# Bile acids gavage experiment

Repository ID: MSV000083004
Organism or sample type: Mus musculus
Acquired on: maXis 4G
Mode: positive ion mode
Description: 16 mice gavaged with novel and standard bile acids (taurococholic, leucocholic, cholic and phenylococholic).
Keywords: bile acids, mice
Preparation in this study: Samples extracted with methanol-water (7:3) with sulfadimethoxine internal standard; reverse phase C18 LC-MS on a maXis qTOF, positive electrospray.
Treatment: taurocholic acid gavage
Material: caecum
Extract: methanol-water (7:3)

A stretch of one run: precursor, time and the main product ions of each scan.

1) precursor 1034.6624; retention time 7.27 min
mz;Rel. Int.
104.1106;95
184.0750;92
341.3063;124
367.3224;42
421.2679;85
505.3051;33
508.3354;129
509.2923;31
509.3418;39
524.3699;999
525.3719;252
526.3135;95
526.3716;49
527.3081;44
546.3019;33
546.3527;484
547.3524;165
548.3020;36
549.3043;33
613.2995;48

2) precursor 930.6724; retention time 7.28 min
mz;Rel. Int.
104.1091;150
106.0525;31
184.0706;125
260.0580;34
341.3048;164
342.3010;31
354.2954;48
421.2707;98
429.2415;31
438.2953;38
455.3245;37
482.3076;38
483.3170;52
496.2885;35
506.3569;81
508.3004;63
524.3690;999
525.3717;239
526.3155;157
526.3644;83
527.3021;36
546.3456;382
547.3566;82
548.3516;33

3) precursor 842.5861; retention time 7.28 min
mz;Rel. Int.
104.1103;219
487.2787;273
488.2827;85
546.3490;999
547.3524;259
548.3635;41

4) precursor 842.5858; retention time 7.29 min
mz;Rel. Int.
86.1031;42
104.1111;192
487.2761;228
488.2773;76
546.3513;999
547.3532;258
548.3524;54

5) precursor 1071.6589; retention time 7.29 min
mz;Rel. Int.
104.1094;59
303.1664;39
487.2758;43
524.3669;140
525.3798;40
546.3504;999
547.3525;281
548.2921;169
548.3621;55
549.2979;47
1069.7266;75

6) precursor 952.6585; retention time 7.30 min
mz;Rel. Int.
104.1117;127
482.3265;43
487.2781;132
524.3604;71
546.3513;999
547.3556;341
548.3005;41
548.3526;42
549.2923;31

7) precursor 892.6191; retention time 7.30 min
mz;Rel. Int.
86.1010;57
88.0386;65
104.0606;71
104.1113;460
105.0745;76
161.1371;77
173.1247;53
184.0742;126
215.1269;70
229.0491;60
249.1477;54
251.0268;69
330.1812;55
341.3042;91
343.2730;57
415.2950;54
443.2487;59
484.3406;56
487.2813;293
488.2762;105
518.3105;71
524.3678;87
526.3015;62
546.3488;999
547.3623;421
548.3065;107
548.3658;59
592.2531;56

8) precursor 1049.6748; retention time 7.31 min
mz;Rel. Int.
104.1118;50
184.0739;81
341.3032;115
421.2679;39
508.3068;78
524.3694;999
525.3726;287
526.3139;200
526.3775;50
527.3186;45
546.3518;37
1047.7306;46

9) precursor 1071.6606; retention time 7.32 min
mz;Rel. Int.
104.1108;153
235.1392;37
301.1606;51
320.9723;33
341.3021;47
482.3297;30
487.2714;58
488.2856;44
524.3707;259
525.3714;99
546.3539;999
547.3578;392
548.2947;365
548.3638;55
549.2949;77
549.3759;41
550.3088;59
550.3860;292
551.3918;44
552.3801;32
591.3111;44

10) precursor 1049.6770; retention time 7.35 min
mz;Rel. Int.
104.1121;45
106.0545;71
184.0732;79
341.3055;193
342.3056;47
354.2946;40
421.2650;68
508.3001;126
524.3677;999
525.3713;280
526.3094;324
526.3758;66
527.3176;75
546.3568;78
551.3873;47
572.3629;60
573.3618;38
622.3793;37
1047.7385;59

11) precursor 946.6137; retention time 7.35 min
mz;Rel. Int.
104.1116;204
184.0780;72
294.3138;82
341.3048;138
354.3018;48
421.2635;49
455.3376;83
464.3107;64
466.3293;661
467.3304;107
482.3193;280
483.3175;96
484.2393;58
487.2862;102
488.2928;83
501.3515;54
514.2914;55
524.3749;100
525.3739;60
526.3143;98
546.3503;999
547.3545;232
548.3025;87
548.3528;50
550.3919;87
551.3939;55
572.3618;239
573.3652;87

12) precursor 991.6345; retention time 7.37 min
mz;Rel. Int.
104.1110;56
106.0554;38
184.0749;90
312.3242;33
341.3034;102
421.2694;30
448.3200;34
466.3265;982
467.3290;232
468.3362;41
508.2937;40
524.3690;999
525.3732;315
526.3080;106
526.3743;53
527.3135;34
546.3475;188
547.3594;54

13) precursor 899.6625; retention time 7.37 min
mz;Rel. Int.
155.0105;34
294.3130;96
312.3239;129
313.3311;48
341.3015;204
342.3065;38
421.2638;31
423.2798;36
448.3191;56
455.3321;712
456.3370;237
457.3392;37
466.3268;999
467.3314;332
468.3324;45
508.3138;30
526.3151;47

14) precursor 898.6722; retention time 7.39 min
mz;Rel. Int.
147.0822;33
173.0936;31
198.0539;46
294.3165;150
295.3159;35
312.3213;154
341.2989;131
421.2756;54
424.2957;37
448.3229;59
455.3290;549
456.3318;131
466.3270;999
467.2398;31
467.3291;316
468.3196;41
510.2968;31
526.3106;65
546.3463;62

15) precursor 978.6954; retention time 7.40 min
mz;Rel. Int.
104.1109;108
155.0171;59
173.0364;32
185.0948;33
274.7474;32
341.2981;47
342.3116;33
455.3329;76
466.3299;311
467.3301;64
482.3237;65
487.2869;66
488.3056;78
504.1435;33
510.2871;57
510.3931;130
517.3007;34
524.3775;31
525.3758;44
527.3163;31
546.2930;44
546.3519;999
547.3590;296
548.2936;163
548.3494;73
549.3118;57
559.2930;43
573.3737;39

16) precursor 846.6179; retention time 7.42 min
mz;Rel. Int.
104.1120;322
207.9989;44
461.2657;40
467.3171;39
487.2763;277
488.2790;50
546.3517;999
547.3527;319
548.2884;193
549.2997;61

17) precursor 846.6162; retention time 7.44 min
mz;Rel. Int.
104.1109;264
461.2706;38
487.2801;256
488.2775;78
546.3513;999
547.2978;34
547.3535;315
548.2952;232
548.3561;73
549.2974;59

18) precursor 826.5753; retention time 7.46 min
mz;Rel. Int.
104.1071;59
106.0554;139
142.9423;75
155.0130;126
173.0251;51
260.0543;121
281.2070;58
341.3054;999
342.3047;257
343.3109;59
346.2670;74
354.2925;124
395.2492;90
417.2485;77
421.2697;446
422.2646;51
455.3362;156
465.3144;66
471.2817;103
487.2739;63
508.3056;131
508.3579;54
509.3125;65
526.3138;414
527.2949;90
527.3209;117
530.3494;273
824.3707;72

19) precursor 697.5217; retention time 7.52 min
mz;Rel. Int.
81.0728;37
83.0897;37
104.1096;33
119.0862;34
131.1079;33
133.0935;51
146.9894;37
157.0361;37
169.0264;39
184.0567;34
184.0753;48
198.9774;51
205.1097;33
235.1587;33
255.1378;39
259.1545;36
277.2137;34
290.2264;33
292.2289;33
294.1735;37
299.0633;39
343.2385;37
346.2731;39
487.2911;39
623.3372;45
695.3478;56
697.5203;999

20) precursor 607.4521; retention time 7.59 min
mz;Rel. Int.
109.1041;36
125.0261;30
130.0558;35
137.0679;33
148.1243;29
151.0774;40
155.0916;30
164.9240;27
165.0926;77
173.1354;36
184.0741;67
189.1201;30
199.0237;34
210.9426;30
217.1929;34
232.0965;35
234.1317;27
240.2049;30
243.2140;27
256.0926;27
262.1501;27
288.9502;35
293.2021;45
337.2321;653
338.2375;195
339.2398;27
493.3539;33
607.4509;999

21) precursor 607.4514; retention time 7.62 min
mz;Rel. Int.
116.0197;45
123.1189;43
135.0072;97
139.1174;43
158.0297;47
159.1174;62
165.0946;108
166.0928;39
174.0570;56
184.0645;52
213.1180;43
226.0644;40
228.1043;47
247.2447;47
253.1903;52
279.2382;62
293.2121;138
302.9817;61
306.0751;41
337.1818;44
337.2368;623
338.2344;55
401.3039;45
455.3407;40
457.2572;47
465.2149;41
605.4286;54
607.4515;999

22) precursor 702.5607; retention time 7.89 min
mz;Rel. Int.
184.0732;567
347.1940;209
348.1902;38
348.2851;999
349.2879;246
377.2640;510
378.2681;111

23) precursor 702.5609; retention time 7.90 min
mz;Rel. Int.
184.0739;577
347.1944;142
348.2041;54
348.2840;999
349.2914;241
350.2918;35
377.2638;600
378.2679;89
379.2732;39

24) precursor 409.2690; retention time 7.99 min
mz;Rel. Int.
113.0035;999
123.0483;167
124.0519;64
151.0748;57
169.0291;459
184.0695;32

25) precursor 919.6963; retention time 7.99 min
mz;Rel. Int.
470.3338;192
471.3422;999
472.3445;412
473.3522;99

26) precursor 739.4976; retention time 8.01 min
mz;Rel. Int.
86.1011;533
116.0742;341
120.0826;399
123.0444;71
140.0701;81
182.0798;65
184.0740;999
185.0830;127
187.1123;69
233.1641;306
236.1017;70
240.1204;72
261.1575;309
262.1680;122
263.1379;655
273.1939;66
299.1735;65
337.2650;104
346.2617;141
364.2787;116
365.2846;66
431.2519;245
431.3632;101
459.3529;577
460.3592;265
468.3453;64
471.3357;115
477.3680;150

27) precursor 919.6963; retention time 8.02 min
mz;Rel. Int.
152.0719;31
244.1290;31
269.2263;34
303.1801;34
339.3073;50
341.3107;43
342.3086;31
409.2579;31
447.2685;36
453.2249;57
466.3448;35
470.1693;31
470.3333;100
471.3415;999
472.3493;237
473.3478;68
479.2531;30
487.2863;43
509.2610;62

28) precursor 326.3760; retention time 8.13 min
mz;Rel. Int.
184.2063;113
186.2229;841
187.2248;113
326.3766;999

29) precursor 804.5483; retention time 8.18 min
mz;Rel. Int.
107.0878;91
109.1056;86
146.9835;688
164.9884;87
169.0237;82
184.0735;799
191.1298;129
244.1340;123
373.2027;117
411.2739;60
447.2276;91
453.2339;195
477.2392;65
479.2481;999
480.2563;224
489.2384;158
599.4956;282
600.5081;79
603.5285;64
621.4836;709
622.4870;499
623.4973;127
625.5099;77
745.4717;533
746.4706;137
747.4706;83
749.5013;72
804.5475;656

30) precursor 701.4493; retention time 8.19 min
mz;Rel. Int.
184.0742;300
373.2095;999
374.2128;253

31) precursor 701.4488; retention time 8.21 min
mz;Rel. Int.
184.0741;821
185.0773;62
373.2095;999
374.2134;230
375.2172;33

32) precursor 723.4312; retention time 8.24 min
mz;Rel. Int.
81.0907;48
89.0653;59
104.0821;44
135.1044;41
163.0981;48
184.0743;730
189.1670;50
193.0824;76
193.1455;55
203.1603;45
205.1415;88
226.0985;47
249.1060;45
275.1992;42
311.1512;43
319.2678;50
349.1850;44
367.1704;46
373.2107;999
374.2166;134
375.2167;54
395.1729;55
406.3450;42
423.3505;42
479.2568;46
480.3205;46
540.4703;44
602.4219;44

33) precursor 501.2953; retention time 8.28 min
mz;Rel. Int.
98.9864;89
123.0436;60
133.1037;86
180.1249;52
191.1843;56
199.0785;46
207.1167;45
208.0413;49
221.1522;62
223.1285;60
238.1142;45
296.1591;53
321.1376;49
329.2743;46
373.2635;52
415.2542;48
499.3705;264
501.2953;999

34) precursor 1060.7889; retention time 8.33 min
mz;Rel. Int.
307.1798;47
349.2093;128
350.2174;51
373.1989;41
377.2815;38
428.3323;35
457.2732;39
587.3159;36
588.3106;33
606.4391;34
625.3073;60
626.4034;42
695.4509;33
697.4792;107
698.4713;91
724.6360;35
754.5356;172
755.5123;39
756.5496;999
757.5505;619
758.5568;160
759.5606;46
1057.7062;35
1058.6935;40

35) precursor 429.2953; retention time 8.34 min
mz;Rel. Int.
85.0327;999
86.0371;52
104.0590;71
107.0867;52
111.1217;45
120.0827;202
121.0861;108
123.1215;75
140.0745;47
144.1040;214
151.0717;73
151.0876;61
153.0536;51
163.0761;46
166.0903;57
168.1096;45
169.0255;83
169.0887;40
174.0406;40
179.1052;71
187.1171;41
191.0094;51
209.0746;45
268.2771;59
286.2874;53
311.2950;118
369.3042;77
429.2947;139

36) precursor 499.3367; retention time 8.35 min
mz;Rel. Int.
140.0707;97
149.1285;31
155.0129;25
160.0764;28
184.0716;120
185.0759;28
189.1344;30
192.1225;32
193.0836;26
211.0462;33
237.1086;28
249.1052;26
251.0850;24
255.0968;24
255.1857;26
293.1620;26
311.1484;38
329.1769;25
336.2620;31
337.2105;31
363.0307;26
372.2298;26
457.3581;25
481.3177;37
483.3913;34
497.1984;27
497.2419;37
499.3370;999

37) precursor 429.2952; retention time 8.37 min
mz;Rel. Int.
85.0334;999
86.0362;81
93.0722;39
95.0876;69
103.0466;38
107.0904;35
109.1060;83
119.0954;50
120.0842;359
121.1002;66
131.0543;34
137.0637;39
142.1278;39
144.1040;272
149.0971;168
151.0781;329
166.0883;58
175.1493;41
189.1293;80
191.0097;41
191.1038;57
193.2049;36
197.0709;37
205.1341;38
285.2928;35
311.2925;102
369.2944;113
429.2986;151

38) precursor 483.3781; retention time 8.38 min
mz;Rel. Int.
107.0902;40
121.1035;48
124.9404;65
125.0036;42
133.1064;46
140.0653;40
153.0536;40
156.9654;75
161.1332;56
162.0233;76
165.0951;142
166.1033;65
183.0395;45
194.0361;40
207.1775;47
218.1940;41
237.1040;46
265.0501;42
313.2762;43
321.2764;117
335.1947;48
363.0708;40
397.2131;41
425.8320;41
453.3760;144
480.2657;52
481.3237;105
483.3788;999

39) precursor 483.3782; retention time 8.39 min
mz;Rel. Int.
97.1009;43
98.9875;94
109.1101;55
117.0731;43
121.0846;55
137.0590;55
152.0771;44
163.0760;55
165.0706;47
165.0944;139
166.0924;59
169.0276;52
187.9251;64
193.0798;48
209.0345;46
228.2416;66
267.1245;44
281.1386;52
301.2515;46
321.2823;186
322.2939;66
325.1632;50
367.1694;44
449.2336;43
453.3608;67
481.3251;80
481.3609;54
483.3787;999

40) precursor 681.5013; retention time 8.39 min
mz;Rel. Int.
325.2106;999
326.2093;141
349.2091;188
350.2149;71
353.2647;48
375.2232;206
376.2330;45
379.2821;100
679.4161;64

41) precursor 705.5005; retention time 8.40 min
mz;Rel. Int.
123.0449;40
184.0735;787
185.0797;63
348.2810;35
349.2096;999
350.2143;232
351.2189;54
351.2573;31
351.2856;45
353.2595;32
373.2110;65
374.2126;36
375.2248;369
376.2281;93
379.2806;333
380.2866;35
703.4124;32

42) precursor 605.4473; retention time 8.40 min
mz;Rel. Int.
101.0655;50
104.1115;108
119.0952;39
135.0797;54
145.0881;86
184.0748;215
195.0141;33
265.0444;57
269.0076;34
323.1484;32
325.2108;999
326.2096;172
339.2749;30
447.2260;48
449.2338;49
459.2491;73

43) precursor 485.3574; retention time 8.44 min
mz;Rel. Int.
83.0579;82
111.0700;57
115.0755;56
124.0924;95
144.9376;56
184.0548;77
194.1263;85
223.0434;75
228.2323;77
229.2332;53
321.2711;146
322.2795;59
339.2988;56
349.2076;66
351.1270;77
482.3636;95
483.3404;219
483.3800;460
485.3576;999

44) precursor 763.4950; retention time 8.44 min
mz;Rel. Int.
146.9834;114
184.0737;999
185.0778;166
705.4738;40
707.5002;61
763.4946;123

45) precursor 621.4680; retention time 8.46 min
mz;Rel. Int.
104.1146;21
105.0704;18
122.0004;21
127.0782;19
175.1425;28
179.1234;20
180.1090;35
191.0031;21
193.0006;23
207.1002;21
209.0801;20
209.1521;24
249.0954;19
298.0216;23
298.2515;18
307.2228;116
307.2630;20
309.0848;19
311.9428;18
337.2325;473
338.1826;20
338.2347;115
349.1994;23
399.2565;21
476.9943;25
477.9878;33
540.0030;132
621.4673;999

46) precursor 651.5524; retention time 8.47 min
mz;Rel. Int.
89.0681;40
133.0973;43
140.0738;76
173.0981;37
187.1165;39
193.1393;35
209.0918;39
223.0892;41
295.1182;35
297.2773;50
323.1350;35
325.2172;96
335.1424;35
337.1176;34
337.2724;999
338.2726;282
339.1632;34
339.2660;55
349.2144;112
350.2136;58
350.3026;56
351.1834;39
374.2529;38
375.2335;49
377.1983;55
434.2696;38
449.3649;37
492.2273;33

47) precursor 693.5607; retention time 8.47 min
mz;Rel. Int.
101.1013;46
105.0000;50
126.0974;62
137.1333;48
181.0809;57
184.0739;195
226.1369;48
236.1502;53
263.1336;50
289.2216;62
303.2272;56
319.1404;57
334.1541;52
337.2723;999
338.2712;202
339.1326;48
351.2296;45
355.2552;55
367.2773;50
377.3286;45
379.2790;446
380.3026;53
391.1640;53
417.2627;45
479.2656;79
513.3560;51
532.3059;58
691.4897;57

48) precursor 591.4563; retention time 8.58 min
mz;Rel. Int.
93.0761;47
104.1095;68
109.1069;50
130.1591;32
137.1420;38
151.0735;32
157.0894;39
173.1351;33
179.1428;29
181.0911;33
184.0758;127
191.1801;34
199.1211;32
235.0912;31
259.1991;37
283.1602;40
293.2080;236
293.9958;32
294.2141;52
321.2351;140
322.2420;73
347.3152;31
373.3332;37
410.2192;31
429.2778;33
465.2937;35
589.4009;32
591.4578;999

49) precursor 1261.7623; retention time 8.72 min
mz;Rel. Int.
186.0797;88
204.0857;240
366.1389;999
367.1443;153

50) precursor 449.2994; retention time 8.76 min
mz;Rel. Int.
97.1100;77
98.0702;74
98.9886;850
113.0034;129
123.0833;58
127.0188;76
128.0576;56
150.1031;68
151.0792;585
152.0825;64
155.0130;999
156.0160;94
157.0103;55
167.0784;78
167.9940;73
169.0191;61
171.1459;61
178.1019;63
183.0457;325
189.1141;61
191.1093;73
233.1531;66
248.0955;55
339.1398;65
349.1971;79
389.3058;62
391.1959;72
447.2941;60

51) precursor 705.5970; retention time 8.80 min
mz;Rel. Int.
89.0628;38
103.0772;56
125.0022;45
133.0892;50
147.1084;51
184.0751;999
185.0824;97
281.1066;39
305.1833;30
363.2863;381
364.2895;64
365.3041;432
366.3038;109
375.2292;31
377.2393;159
